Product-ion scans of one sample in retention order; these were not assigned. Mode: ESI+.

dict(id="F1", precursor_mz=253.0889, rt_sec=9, masses=[59.0628, 116.9683, 134.9785, 195.0356, 253.0898], heights=[437, 746, 63, 999, 126])

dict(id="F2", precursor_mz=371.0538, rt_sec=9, masses=[59.0637, 98.9736, 116.9640, 116.9701, 195.0363, 216.9464, 232.9817, 251.0021, 268.9536, 268.9861, 293.0040, 311.0162, 371.0546], heights=[169, 35, 63, 169, 591, 26, 141, 83, 86, 29, 268, 276, 999])

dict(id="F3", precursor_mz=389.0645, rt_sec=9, masses=[116.9681, 195.0359, 371.0530, 389.0625], heights=[316, 999, 212, 78])

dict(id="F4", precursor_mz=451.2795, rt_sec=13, masses=[59.0594, 195.0232, 214.9424, 330.9301, 390.9517, 408.9550], heights=[468, 208, 65, 81, 999, 180])

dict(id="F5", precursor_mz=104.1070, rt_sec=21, masses=[58.0638, 59.0717, 60.0801, 104.1030], heights=[329, 28, 307, 999])

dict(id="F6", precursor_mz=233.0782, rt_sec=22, masses=[98.9211, 112.8971, 114.8929, 116.8907, 150.9761, 196.8675, 215.0765, 233.0774], heights=[7, 47, 101, 20, 103, 7, 9, 999])

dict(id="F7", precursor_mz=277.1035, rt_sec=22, masses=[112.8960, 136.9397, 277.1043], heights=[957, 57, 999])

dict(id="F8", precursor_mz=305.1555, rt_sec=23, masses=[96.9232, 112.8957, 114.8938, 138.9378, 140.9363, 170.8532, 172.8498, 188.8249, 204.9634, 206.9832, 207.0108, 222.9419, 222.9862, 230.8093, 244.9548, 246.7820, 305.1530], heights=[15, 343, 133, 22, 75, 19, 41, 21, 14, 44, 46, 50, 38, 17, 15, 42, 999])

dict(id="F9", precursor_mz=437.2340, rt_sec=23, masses=[112.8961, 114.8936, 116.8920, 136.9403, 166.9487, 210.8699, 240.8831, 240.9693, 256.9973, 262.7576, 272.8293, 278.8979, 294.8709, 296.8673, 304.7437, 338.8577, 339.0056, 339.1122, 354.8811, 354.9754, 355.0357, 377.0771], heights=[578, 999, 234, 232, 348, 183, 149, 149, 436, 147, 227, 341, 316, 184, 168, 558, 226, 228, 262, 262, 181, 187])

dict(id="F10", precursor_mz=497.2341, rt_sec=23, masses=[136.9400, 218.9427, 234.9174, 300.9457, 316.9199, 332.8933, 398.9223, 414.8965, 497.2338], heights=[304, 215, 139, 90, 296, 69, 98, 30, 999])

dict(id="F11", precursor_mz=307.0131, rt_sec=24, masses=[112.8954, 114.8930, 114.9041, 120.9624, 136.9427, 150.9778, 166.9502, 167.0892, 186.9930, 208.0094, 212.8358, 224.9778, 224.9917, 225.0208, 249.0885, 307.0126], heights=[119, 38, 17, 6, 8, 14, 123, 15, 11, 11, 8, 6, 9, 12, 6, 999])

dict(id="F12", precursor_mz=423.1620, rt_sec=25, masses=[112.8947, 114.8944, 136.9406, 166.9517, 168.9494, 214.0502, 226.9881, 243.0176, 264.9202, 294.8715, 302.0354, 307.0122, 324.8817, 324.9654, 325.0119, 325.0773, 325.1135, 325.1368, 346.0199, 363.1281, 378.9297, 423.1657], heights=[47, 52, 34, 86, 25, 21, 96, 54, 50, 44, 34, 35, 74, 65, 25, 24, 22, 33, 206, 30, 21, 999])

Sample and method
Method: positive ion mode
Run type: pooled QC
Data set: Metabolomics Workbench ST000667 - GNPS - Diabetic Microvascular Plasma/Tissue Comparison
Keywords: Metabolomics Workbench, ST000667, MS analysis
